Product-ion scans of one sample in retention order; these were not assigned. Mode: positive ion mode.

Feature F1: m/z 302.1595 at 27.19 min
Peak m/z  Abund
54.995  96
56.987  137
99.057  999
102.086  158
123.138  59
141.104  125
163.036  62
202.041  68
213.030  106
302.159  438

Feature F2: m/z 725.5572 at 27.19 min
Peak m/z  Abund
97.020  60
146.918  132
184.208  66
204.053  50
361.213  207
362.208  206
365.216  71
542.558  999
579.601  53
666.510  739

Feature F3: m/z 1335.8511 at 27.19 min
Peak m/z  Abund
138.139  218
250.236  286
262.299  999
264.227  230
281.185  319
554.890  236
621.439  225
628.751  307
630.774  423
792.500  214

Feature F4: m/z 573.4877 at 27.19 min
Peak m/z  Abund
67.038  636
81.081  999
82.996  558
85.053  400
95.043  883
109.059  755
121.011  649
123.134  770
137.077  413
183.998  770

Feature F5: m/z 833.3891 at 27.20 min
Peak m/z  Abund
86.076  144
146.957  210
184.103  579
185.096  74
314.272  377
355.115  116
628.498  87
649.605  145
650.570  999
774.518  356

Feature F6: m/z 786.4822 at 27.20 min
Peak m/z  Abund
183.967  999
502.436  49
506.457  47
524.434  116
603.625  50

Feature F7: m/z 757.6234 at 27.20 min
Peak m/z  Abund
183.861  999

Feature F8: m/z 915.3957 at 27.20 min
Peak m/z  Abund
88.076  140
119.158  76
142.033  999
142.987  167
183.973  149
244.143  69
552.154  55
617.126  44
675.607  49
799.532  44

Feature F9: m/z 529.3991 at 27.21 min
Peak m/z  Abund
86.021  45
104.143  748
184.026  999
511.352  156
529.402  651

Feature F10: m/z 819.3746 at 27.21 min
Peak m/z  Abund
146.957  52
183.996  999
185.007  112
636.589  155
760.623  266

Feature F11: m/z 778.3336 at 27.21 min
Peak m/z  Abund
97.111  55
146.957  60
184.093  437
185.066  82
317.314  999
318.296  531
595.616  94
637.563  165
719.543  65
761.409  363

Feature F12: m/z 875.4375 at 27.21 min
Peak m/z  Abund
85.980  157
102.108  795
103.086  115
184.180  999
185.041  186
186.081  96
237.082  121
305.864  104
625.418  148
693.493  157

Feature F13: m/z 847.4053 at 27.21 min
Peak m/z  Abund
73.968  999
86.012  85
184.040  853
185.044  128
287.284  148

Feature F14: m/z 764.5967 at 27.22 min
Peak m/z  Abund
85.054  51
184.055  999
185.032  376
186.053  383
187.076  72
361.273  47
551.340  51
607.423  72
623.554  174
705.604  76

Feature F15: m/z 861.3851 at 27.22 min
Peak m/z  Abund
87.080  105
88.054  999
147.127  132
184.018  381
185.086  80
502.256  102
676.515  98
677.625  91
678.579  432
802.569  232

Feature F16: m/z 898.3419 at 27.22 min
Peak m/z  Abund
91.005  130
119.056  999
124.986  432
184.041  920
184.896  140
255.118  101
281.028  154
324.942  203
522.709  163
716.639  487

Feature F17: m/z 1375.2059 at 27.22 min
Peak m/z  Abund
384.751  417
399.686  390
428.822  409
455.085  377
497.756  518
512.904  444
538.859  854
539.952  509
620.905  691
621.814  999

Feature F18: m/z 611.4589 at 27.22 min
Peak m/z  Abund
68.924  79
83.035  75
93.085  56
97.099  83
121.126  57
355.036  172
356.062  184
443.284  74
499.384  794
555.451  999

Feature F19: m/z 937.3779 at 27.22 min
Peak m/z  Abund
85.991  426
163.904  457
165.205  546
170.915  339
184.007  903
241.931  489
285.957  763
319.349  343
506.366  999
507.284  460

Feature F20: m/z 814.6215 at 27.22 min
Peak m/z  Abund
184.111  999
184.977  318
186.031  100

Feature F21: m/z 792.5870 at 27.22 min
Peak m/z  Abund
184.154  93
315.330  999
775.418  345

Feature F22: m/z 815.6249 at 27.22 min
Peak m/z  Abund
86.071  54
184.094  999
185.047  353
186.061  223

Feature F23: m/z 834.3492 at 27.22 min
Peak m/z  Abund
86.086  174
146.999  227
184.037  815
185.082  143
314.375  724
628.639  104
649.558  162
650.555  999
651.267  43
774.518  462

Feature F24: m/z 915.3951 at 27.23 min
Peak m/z  Abund
142.131  999
146.880  677
183.833  431
237.079  234
239.045  413
257.172  233
507.474  839
609.946  388
676.687  382
832.602  559

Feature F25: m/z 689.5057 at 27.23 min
Peak m/z  Abund
184.101  476
465.285  78
521.382  701
548.619  44
577.432  891
633.519  999

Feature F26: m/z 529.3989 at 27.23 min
Peak m/z  Abund
86.035  61
104.062  566
105.123  154
126.946  42
184.073  999
185.052  241
369.106  169
474.274  56
495.299  50
512.458  178

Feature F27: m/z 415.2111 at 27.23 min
Peak m/z  Abund
91.074  42
119.084  999
120.103  585
151.042  99
151.899  47
216.161  43
345.811  88
346.236  42

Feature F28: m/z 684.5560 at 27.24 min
Peak m/z  Abund
95.111  124
107.044  83
135.146  75
313.233  103
337.306  999
359.164  91
387.199  84
439.393  114
509.306  111
649.515  126

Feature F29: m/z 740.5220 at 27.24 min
Peak m/z  Abund
86.044  60
184.079  999
185.035  272
186.072  114
313.267  75
599.549  211

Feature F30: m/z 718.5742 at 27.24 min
Peak m/z  Abund
183.991  999
185.011  149
578.642  411

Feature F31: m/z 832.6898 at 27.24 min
Peak m/z  Abund
86.086  222
146.982  232
184.118  933
185.024  61
627.572  106
649.575  999
773.555  257

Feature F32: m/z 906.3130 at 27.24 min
Peak m/z  Abund
221.133  318
225.113  323
240.161  340
280.915  294
285.018  625
298.982  531
355.112  999
355.967  679
358.911  912
360.085  590

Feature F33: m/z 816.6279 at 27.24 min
Peak m/z  Abund
184.008  999
185.032  470
186.108  415
187.115  101

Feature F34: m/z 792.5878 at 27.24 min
Peak m/z  Abund
184.119  122
314.391  249
315.355  999
316.328  937
776.390  437

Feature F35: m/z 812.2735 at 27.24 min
Peak m/z  Abund
183.945  999

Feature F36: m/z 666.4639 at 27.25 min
Peak m/z  Abund
366.292  94
441.242  210
442.247  113
496.310  250
497.316  862
498.361  999
553.312  517
554.328  989
609.456  170
610.515  712

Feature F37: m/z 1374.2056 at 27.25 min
Peak m/z  Abund
354.667  390
382.841  538
397.749  411
410.884  999
425.814  440
453.104  317
494.821  603
509.856  528
536.869  498
619.008  844

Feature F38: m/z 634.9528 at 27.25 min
Peak m/z  Abund
81.077  200
337.304  999
339.288  333
384.863  287
399.767  265
440.780  246
468.744  491
510.845  350
552.977  570
599.525  364

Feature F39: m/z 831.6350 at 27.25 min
Peak m/z  Abund
86.099  118
146.921  51
184.005  999
185.047  245
185.945  58
648.573  640
649.105  48
772.633  160

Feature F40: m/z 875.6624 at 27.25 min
Peak m/z  Abund
85.092  75
87.043  43
102.126  603
184.111  999
185.034  219
186.044  143
692.631  334
816.640  84

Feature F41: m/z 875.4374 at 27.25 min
Peak m/z  Abund
85.899  245
183.977  388
266.029  217
349.204  473
351.312  310
353.376  394
373.067  256
600.209  272
626.650  275
694.496  999

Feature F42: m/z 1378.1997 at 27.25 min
Peak m/z  Abund
386.726  525
414.728  503
415.056  410
429.830  430
498.828  761
512.936  412
513.931  550
539.905  794
540.931  656
622.890  999

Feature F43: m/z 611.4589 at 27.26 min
Peak m/z  Abund
69.030  152
83.066  152
298.798  146
311.364  145
355.132  430
357.017  656
499.262  173
500.303  817
555.388  158
556.411  999

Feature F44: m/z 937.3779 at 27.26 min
Peak m/z  Abund
103.942  142
180.809  163
241.968  183
243.066  381
286.893  147
293.960  203
494.362  167
506.221  524
507.225  154
552.411  999

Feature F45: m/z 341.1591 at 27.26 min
Peak m/z  Abund
54.919  100
56.995  193
71.048  104
73.010  999
85.115  78
91.101  778
95.092  101
99.070  730
323.308  86
324.959  351

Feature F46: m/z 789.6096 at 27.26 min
Peak m/z  Abund
86.092  53
184.121  999
185.117  395
186.085  289

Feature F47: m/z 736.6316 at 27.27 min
Peak m/z  Abund
74.087  242
184.099  999
185.043  401
186.070  262
262.295  109
551.419  57

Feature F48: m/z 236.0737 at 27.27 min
Peak m/z  Abund
55.898  224
56.985  463
57.975  158
95.065  418
104.036  305
134.938  151
140.980  418
179.103  148
180.101  330
219.173  999

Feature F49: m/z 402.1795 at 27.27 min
Peak m/z  Abund
99.098  999
100.074  299
171.095  233
221.126  224
222.131  394
224.952  722
225.968  695
239.016  337
240.051  490
296.148  740

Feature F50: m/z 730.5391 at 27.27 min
Peak m/z  Abund
86.058  48
184.134  999
184.987  128
589.524  41

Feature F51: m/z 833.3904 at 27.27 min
Peak m/z  Abund
86.085  183
146.954  404
184.091  719
185.031  94
630.613  239
651.553  133
652.607  999
775.549  40
776.576  345

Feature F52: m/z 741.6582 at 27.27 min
Peak m/z  Abund
80.937  66
95.011  54
146.963  173
184.068  999
184.977  336
186.103  149
582.540  60
600.545  390
618.991  69
682.492  292

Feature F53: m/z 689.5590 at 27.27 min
Peak m/z  Abund
184.080  327
465.301  75
521.416  637
577.430  904
633.493  999

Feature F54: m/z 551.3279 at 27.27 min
Peak m/z  Abund
327.142  42
383.185  188
439.272  555
495.291  999

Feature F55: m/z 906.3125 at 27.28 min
Peak m/z  Abund
184.199  453
223.125  405
239.065  822
298.968  999
305.772  734
306.170  886
355.225  482
356.011  511
356.931  582
358.979  776

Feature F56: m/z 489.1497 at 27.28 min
Peak m/z  Abund
123.011  640
321.093  273
328.274  427
377.182  999
401.138  716
410.959  964
411.357  286
419.071  576
433.376  481
471.306  469

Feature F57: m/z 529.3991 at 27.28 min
Peak m/z  Abund
71.105  69
85.044  55
86.062  999
104.123  130
111.086  49
124.947  125
163.026  287
180.994  117
184.030  259
469.292  875

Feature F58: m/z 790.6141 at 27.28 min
Peak m/z  Abund
86.053  61
102.069  63
184.061  999
185.061  346
186.049  296
187.060  49
731.515  42

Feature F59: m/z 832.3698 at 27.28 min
Peak m/z  Abund
72.999  47
146.962  177
184.031  999
239.160  76
285.015  72
299.014  166
355.050  239
627.608  116
649.557  928
773.566  215

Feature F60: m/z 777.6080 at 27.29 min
Peak m/z  Abund
184.127  140
185.138  56
314.335  69
315.377  453
316.370  999
317.358  764

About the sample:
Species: Homo sapiens
Instrument: Orbitrap Eclipse
Run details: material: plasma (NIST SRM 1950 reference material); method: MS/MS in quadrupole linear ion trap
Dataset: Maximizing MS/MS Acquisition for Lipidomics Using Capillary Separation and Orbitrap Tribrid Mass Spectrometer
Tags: lipidomics, nanoLC, tribrid instrument
Repository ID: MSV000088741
